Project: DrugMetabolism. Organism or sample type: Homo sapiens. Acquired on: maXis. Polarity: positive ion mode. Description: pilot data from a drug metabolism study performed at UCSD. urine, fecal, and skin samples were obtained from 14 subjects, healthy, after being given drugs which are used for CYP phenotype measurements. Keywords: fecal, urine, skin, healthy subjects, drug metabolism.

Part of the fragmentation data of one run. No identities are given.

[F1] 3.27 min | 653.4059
strong (>30%): 653.410
medium (5-30%): 264.052 300.999
weak (<5%): 215.119 367.204 435.014 437.239 446.818 474.440 498.090 511.656 523.796 554.649 558.981 574.161 590.996 622.044 651.855

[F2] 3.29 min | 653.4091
strong (>30%): 653.407
weak (<5%): 128.952 167.075 254.962 285.180 312.866 375.036 450.899 464.199 467.191 474.159 480.362 496.884 535.849 536.919 631.047 637.280 650.718

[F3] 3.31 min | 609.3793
strong (>30%): 609.380
medium (5-30%): 133.091 210.843 215.141 240.919 243.021 297.999 386.729 473.926 498.126 502.196 507.125 555.313 597.484 605.247 605.344 607.076 607.356

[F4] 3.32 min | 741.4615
strong (>30%): 741.460
medium (5-30%): 155.083 405.881 587.023 645.101 680.878
weak (<5%): 136.074 204.089 242.942 254.819 273.213 282.837 288.926 296.151 401.203 432.145 485.888 648.821

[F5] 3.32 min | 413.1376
strong (>30%): 142.938
medium (5-30%): 142.969 144.938 163.013 235.062 254.116 291.919 295.245 299.113 299.136 331.193 336.145 365.163 411.299
weak (<5%): 411.212

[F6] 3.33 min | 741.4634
strong (>30%): 741.460
medium (5-30%): 203.128 339.031 373.929 609.338
weak (<5%): 120.079 157.100 230.124 300.135 316.200 346.898 383.203 580.503 602.847 611.367 677.996 738.654 739.441

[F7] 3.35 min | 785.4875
strong (>30%): 785.490
medium (5-30%): 142.938 274.175 302.944 357.135 452.245 454.803 497.283 614.642 651.335 662.079 695.271 761.476
weak (<5%): 91.075 555.329 671.264 703.692 729.413

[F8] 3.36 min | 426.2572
strong (>30%): 426.258
medium (5-30%): 85.063 89.058 101.058 133.099 147.101 175.137 177.109 202.123 217.192 221.151 285.062 323.183 355.058 375.765 386.903 402.823 423.750

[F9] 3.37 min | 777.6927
strong (>30%): 731.690 777.701
medium (5-30%): 159.122 209.104 212.149 271.223 350.216 379.942 397.069 413.150 413.194 481.885 487.266 536.291 555.623 732.651 732.703 771.736

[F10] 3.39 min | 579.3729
strong (>30%): 579.370
medium (5-30%): 80.947 236.942 246.914 251.002 262.151 276.922 359.203 367.022 382.125 421.922 422.893 499.087 517.268 545.108 566.239 577.306 577.350

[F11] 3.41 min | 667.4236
strong (>30%): 667.425
medium (5-30%): 124.095 222.873 241.118 291.034 359.220 390.963 417.094 472.329 489.303 494.285 506.178 513.111 528.770 596.075 653.238 665.060 665.415

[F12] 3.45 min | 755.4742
strong (>30%): 755.476
weak (<5%): 132.985 270.147 270.858 331.065 437.868 448.980 454.305 481.355 506.294 596.355 622.014 627.011 682.350 682.885 703.060 716.775 753.449

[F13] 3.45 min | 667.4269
strong (>30%): 667.420
medium (5-30%): 93.068 146.090 206.851 270.107 315.105 396.119 622.031 651.930 663.119 664.384
weak (<5%): 182.147 244.138 428.935 490.287 510.313 646.203 665.414

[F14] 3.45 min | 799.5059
strong (>30%): 799.506
weak (<5%): 129.100 159.094 183.151 327.343 376.741 383.241 550.966 551.078 551.281 562.296 588.303 637.340 687.363 705.046 720.753 766.937 786.368

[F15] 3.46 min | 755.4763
strong (>30%): 755.479
weak (<5%): 116.071 149.081 252.088 255.021 273.231 396.811 415.150 422.801 426.134 430.286 507.011 567.104 597.097 644.017 661.951 714.264 719.218

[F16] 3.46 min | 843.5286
strong (>30%): 843.534
medium (5-30%): 196.061 242.112 249.159 270.103 286.148 306.165 387.217 435.019 577.086 602.994 608.127 662.319 690.998 715.997 791.231 818.823 828.816

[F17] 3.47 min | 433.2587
strong (>30%): 433.258
medium (5-30%): 89.058 93.075 102.069 103.077 111.020 191.133 320.223 330.797 339.247 387.053 393.180 394.970 414.289 415.299

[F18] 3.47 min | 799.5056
strong (>30%): 799.501
medium (5-30%): 130.104 147.041 281.234 674.314 685.918 742.370
weak (<5%): 185.128 351.196 377.898 380.030 544.274 574.817 643.993 698.316 706.687 750.114 753.563

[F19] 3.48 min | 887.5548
strong (>30%): 887.555
medium (5-30%): 136.053 136.078 159.091 187.129 196.099 313.112 331.155 397.237 580.928 592.196 644.018 696.363 719.210 825.854 867.396 878.416 885.563

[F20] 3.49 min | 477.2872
strong (>30%): 477.286
medium (5-30%): 103.076 127.117 133.081 136.037 147.097 153.101 158.019 161.112 187.119 204.908 237.160 307.143 373.651 394.890 419.760 431.162 445.015

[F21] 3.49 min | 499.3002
strong (>30%): 499.298
medium (5-30%): 161.119 174.879 177.107 180.104 290.262 300.113 310.941 333.166 342.897 354.079 414.863 415.163 436.923 447.427 464.272 482.255 497.304

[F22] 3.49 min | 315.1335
strong (>30%): 85.028 315.132
medium (5-30%): 124.075 159.043 163.965 174.093 188.097 201.055 210.091 253.137 255.121 257.176 260.078 270.123 272.992 273.049 313.181
weak (<5%): 287.141

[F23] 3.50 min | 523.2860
strong (>30%): 347.259 521.321
medium (5-30%): 89.059 177.109 213.968 233.027 311.221 345.239 346.241 348.262 349.260 358.207 475.010 476.502 483.099 504.273 521.260 523.288

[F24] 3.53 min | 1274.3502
strong (>30%): 1274.341
medium (5-30%): 230.112 277.160 575.307 761.423 1143.078 1205.534 1209.457 1226.263 1241.763 1248.818 1258.096 1262.456 1263.957 1264.986 1266.535 1271.095 1271.184

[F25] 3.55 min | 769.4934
strong (>30%): 769.491
medium (5-30%): 156.073 231.108 316.779 350.141 370.085 404.918 560.771 591.818 610.382 614.910 618.304 636.845 636.872 678.796 679.921 729.054 767.427

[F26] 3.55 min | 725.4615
strong (>30%): 725.466
medium (5-30%): 80.945 120.078 135.003 171.073 255.081 386.920 474.845 518.279 548.553 554.817 560.226 563.042 618.948 646.802 649.380 665.309 706.032

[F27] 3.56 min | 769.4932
strong (>30%): 769.499
medium (5-30%): 149.134 161.081 680.308
weak (<5%): 155.153 186.123 233.958 333.661 343.915 441.025 495.206 504.822 516.869 585.426 594.436 648.901 664.108 672.763

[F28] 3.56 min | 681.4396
strong (>30%): 681.441
medium (5-30%): 83.022 110.070 149.068 192.874 237.117 250.941 284.206 299.141 322.947 379.113 429.180 502.096 511.202 531.223 580.994 583.125 649.262

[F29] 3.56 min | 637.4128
strong (>30%): 143.050 262.986 269.189 320.938 328.854 344.926 411.197 440.937 447.232 459.276 460.741 470.834 529.142 557.259 561.572 596.849 611.014 622.047

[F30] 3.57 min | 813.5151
strong (>30%): 813.518
medium (5-30%): 83.021 488.288 649.478 781.816
weak (<5%): 141.099 251.187 275.096 342.897 421.203 474.864 643.323 708.564 735.295 801.749 807.004 811.447 811.492

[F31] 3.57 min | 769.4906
strong (>30%): 769.494
medium (5-30%): 640.127
weak (<5%): 101.056 131.072 180.898 240.083 275.115 293.155 569.377 587.123 612.336 638.780 645.253 668.066 703.662 706.824 730.016 746.953

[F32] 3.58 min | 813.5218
strong (>30%): 813.513
medium (5-30%): 184.115 718.834 791.404 809.962
weak (<5%): 223.108 226.153 229.128 321.170 416.193 563.084 564.243 624.641 657.289 692.268 783.153 809.558 810.200

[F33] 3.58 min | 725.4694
strong (>30%): 133.085 198.931 259.131 273.152 315.094 331.949 371.131 391.048 412.854 413.095 490.865 573.477 602.257 628.784 645.648 680.444 682.969 705.937

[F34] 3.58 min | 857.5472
strong (>30%): 857.546
medium (5-30%): 102.054 208.172 233.135 237.147 324.977 643.993 715.176 740.359 759.067 772.940 778.418 802.421 821.301 821.799 839.531 851.986 855.501

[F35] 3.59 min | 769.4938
strong (>30%): 769.490
medium (5-30%): 145.097 237.146 484.254 608.889 684.678 685.367 729.326
weak (<5%): 228.108 358.166 448.871 471.808 489.249 527.100 541.256 691.659 692.811 748.398

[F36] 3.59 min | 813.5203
strong (>30%): 813.522
medium (5-30%): 136.079 227.132 250.170 265.080 297.945 376.712 634.652 646.801 680.303 680.369 694.029 713.860 736.848 796.005
weak (<5%): 424.731 493.074 695.294

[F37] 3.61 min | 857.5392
strong (>30%): 857.544
medium (5-30%): 237.134 250.182 259.125 263.174 297.171 302.104 374.804 552.775 630.833 752.434 801.185 806.373 819.214 823.069 834.317 853.570 855.524

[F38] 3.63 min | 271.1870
strong (>30%): 271.188
medium (5-30%): 95.084 111.117 116.077 135.011 255.195 264.955

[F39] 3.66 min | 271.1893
strong (>30%): 271.190
medium (5-30%): 106.086 134.963 136.119 137.092 154.024 168.980 173.131 195.135 212.901 225.187 242.921 253.184 255.159 255.203 256.263
weak (<5%): 236.139

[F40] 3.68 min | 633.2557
strong (>30%): 299.140 633.257
medium (5-30%): 160.076 190.104 226.093 269.102 271.149 294.136 298.003 372.045 381.162 427.163 429.168 430.200 461.292 492.892 539.037 599.247

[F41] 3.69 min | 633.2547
strong (>30%): 299.136 429.170 633.252
medium (5-30%): 164.088 180.981 195.113 205.095 269.090 286.131 287.108 299.094 327.132 333.142 414.485 428.146 437.201 515.230 609.345

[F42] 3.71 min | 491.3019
strong (>30%): 491.300
medium (5-30%): 85.064 89.059 101.096 102.991 103.076 116.080 205.141 288.032
weak (<5%): 137.095 252.880 330.763 390.034 422.931 427.197 452.843 480.268 489.152

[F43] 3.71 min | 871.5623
strong (>30%): 871.564
medium (5-30%): 216.135 351.058 366.653 374.754 413.219 436.186 446.899 562.328 574.738 575.281 621.164 636.326 693.059 813.632 851.272 859.001 863.986

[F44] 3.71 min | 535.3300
strong (>30%): 535.325
medium (5-30%): 85.064 89.056 90.061 103.072 129.089 357.283 493.192 525.294
weak (<5%): 130.093 133.084 147.101 293.195 320.108 404.872 422.762 466.206 481.341

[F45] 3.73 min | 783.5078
strong (>30%): 783.505
medium (5-30%): 136.076 149.106 173.131 533.973 545.111 667.372 669.267
weak (<5%): 84.043 317.231 550.738 610.199 623.848 650.920 652.958 722.891 779.551 780.596

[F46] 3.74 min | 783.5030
strong (>30%): 783.502
medium (5-30%): 147.097 257.134 347.016 351.127 352.974 394.149 469.234 494.289 510.974 596.194 616.867 633.106 651.991 676.907 719.180 748.451 752.439

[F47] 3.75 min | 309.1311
strong (>30%): 309.128
medium (5-30%): 135.002 185.054 188.921 194.908 197.045 206.931 220.910 236.930 265.166 272.882 307.187
weak (<5%): 307.144

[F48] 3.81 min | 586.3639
strong (>30%): 586.365
medium (5-30%): 87.074 89.062 103.079 211.083 216.139 257.165 293.179 339.026 418.778 454.801 477.180 497.413 535.834 583.242 583.880 584.253 584.385

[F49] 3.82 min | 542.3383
strong (>30%): 542.334
medium (5-30%): 101.097 117.081 147.102 169.113 176.130 235.157 285.185 290.779 321.146 367.299 384.129 394.789 444.140 462.336 465.245 507.723 519.320

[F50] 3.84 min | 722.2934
strong (>30%): 299.139 418.144
medium (5-30%): 271.146 273.126 287.137 311.203 373.219 396.998 406.138 419.145 420.137 436.160 540.665 622.040 704.273 705.280 718.440 720.490

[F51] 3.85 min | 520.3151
strong (>30%): 520.322
medium (5-30%): 103.073 158.094 175.095 284.960 287.995 289.174 327.083 341.238 441.210 443.969 451.158 483.328 490.784 491.259 500.991
weak (<5%): 324.904 487.837

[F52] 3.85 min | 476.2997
strong (>30%): 476.294
medium (5-30%): 89.981 129.050 130.048 133.087 147.100 169.122 175.033 177.112 287.150 301.253 335.076 351.234 376.943 378.026 438.300 445.016 454.922

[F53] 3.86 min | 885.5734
strong (>30%): 885.576
medium (5-30%): 130.049 236.879 243.079 563.085 584.259 621.502 675.868 681.695 709.163 749.161 802.092 830.614 856.284 882.066 882.302 882.667 883.567

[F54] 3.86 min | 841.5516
strong (>30%): 841.559
medium (5-30%): 227.924 285.138 320.162 384.273 487.255 567.141 627.083 731.098 765.015 780.910 821.156
weak (<5%): 221.148 386.200 509.053 703.723 725.455 838.194

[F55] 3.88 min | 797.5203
strong (>30%): 797.520
medium (5-30%): 83.024 139.072 165.107 254.139 254.949 260.892 522.673 566.810 592.796 674.988 687.165 731.001 735.218 754.261 759.911 763.278 794.353

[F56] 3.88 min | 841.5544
strong (>30%): 841.548
medium (5-30%): 291.208 306.141 357.208 369.193 395.192 398.870 408.857 478.244 548.114 570.301 630.772 672.588 687.313 704.702 739.113 807.187 828.740

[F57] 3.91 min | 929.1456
strong (>30%): 308.126 644.015 645.013
medium (5-30%): 82.946 132.086 279.112 309.128 326.135 328.096 366.130 449.257 563.075 573.978 580.812 739.243 828.849 888.774 927.585

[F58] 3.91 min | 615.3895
strong (>30%): 103.078 206.149 216.140 249.176 275.109 286.129 293.173 381.281 436.819 439.323 450.843 498.144 499.280 526.323 571.100 595.232 598.386 613.879

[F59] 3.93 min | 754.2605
strong (>30%): 286.138 299.141 450.117 584.269 585.263
medium (5-30%): 166.924 309.120 393.846 448.957 468.132 522.889 543.047 579.332 586.276 659.836 679.225 736.236 737.258

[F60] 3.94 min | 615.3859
strong (>30%): 615.384
medium (5-30%): 161.114 189.079 191.127 198.859 235.151 249.928 253.155 299.136 367.065 367.250 443.184 452.781 494.830 558.174 563.717 573.149 612.918

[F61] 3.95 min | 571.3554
strong (>30%): 571.358
medium (5-30%): 133.090 147.101 177.114 262.159
weak (<5%): 101.064 102.100 103.075 117.050 131.073 154.108 253.099 261.171 314.878 379.901 449.364 503.306 569.401

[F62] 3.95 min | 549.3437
strong (>30%): 549.344
medium (5-30%): 101.058 441.172 485.072 531.190
weak (<5%): 82.945 115.078 118.994 145.127 147.101 205.141 235.148 275.187 413.282 503.094 530.195 546.486 547.201

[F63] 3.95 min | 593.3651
strong (>30%): 593.368
medium (5-30%): 103.076 116.084 133.086 134.087 142.938 220.154 306.174 308.131 315.943 411.198 415.950 483.082 516.680 523.148 523.426 585.503 591.365

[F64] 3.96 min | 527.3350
strong (>30%): 527.330
medium (5-30%): 81.067 87.081 89.057 94.073 134.069 139.035 147.107 173.121 176.124 198.138 261.055 330.914 389.083 398.983 466.054 481.192 501.160

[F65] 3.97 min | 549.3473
strong (>30%): 549.342
medium (5-30%): 89.060 131.108 147.100 176.123 224.125 229.098 256.177 353.305 368.183 441.192 482.878 529.208 530.202 539.348 547.212
weak (<5%): 178.111 249.164

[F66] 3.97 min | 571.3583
strong (>30%): 571.357
medium (5-30%): 81.029 85.067 103.064 147.109 151.091 203.127 281.107 308.123 357.139 373.215 431.972 434.903 507.127 547.300 565.349 568.773 569.346

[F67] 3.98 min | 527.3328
strong (>30%): 527.327
medium (5-30%): 89.061 133.079 134.087 140.093 142.939 159.105 161.120 341.231 465.143 479.545 483.160 524.174 524.820 525.341 525.649
weak (<5%): 87.046 483.722

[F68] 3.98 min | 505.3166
strong (>30%): 505.311
medium (5-30%): 89.059 103.074 147.102 165.163 205.149 227.175 264.187 299.171 308.216 321.800 366.246 368.210 369.251 419.302 444.741 498.123 502.806

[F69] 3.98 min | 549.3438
strong (>30%): 549.341
medium (5-30%): 117.090 133.083 147.101 178.939 252.866 261.099 279.097 279.161 325.173 391.078 423.755 430.924 438.992 491.037 525.684 541.179 547.284

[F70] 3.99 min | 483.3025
strong (>30%): 483.306
medium (5-30%): 89.060 101.060 103.078 133.084 147.100 198.133 249.099 256.179 271.105 287.143 355.978 360.939 382.146 411.231 480.297 481.241 481.277

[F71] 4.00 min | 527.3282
strong (>30%): 527.332
medium (5-30%): 103.071 117.090 118.088 132.101 135.086 147.103 165.924 167.114 184.070 220.039 340.126 375.071 410.127 440.040 449.856 498.309 525.325

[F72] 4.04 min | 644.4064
strong (>30%): 644.403
medium (5-30%): 94.067 146.089 161.091 163.069 241.048 293.203 355.119 381.017 446.974 447.259 464.969 469.297 486.802 503.332 581.276 600.028 641.874

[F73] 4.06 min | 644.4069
strong (>30%): 89.060 180.106 209.124 315.803 319.040 351.962 417.870 479.135 510.922 516.815 519.302 548.964 563.321 564.855 565.666 582.132 602.129 641.277

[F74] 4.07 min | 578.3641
strong (>30%): 578.362
medium (5-30%): 89.057 94.051 103.074 116.081 227.169 242.161 265.179 324.007 345.058 345.135 454.905 521.162 535.069 539.095 550.795 556.318 562.488
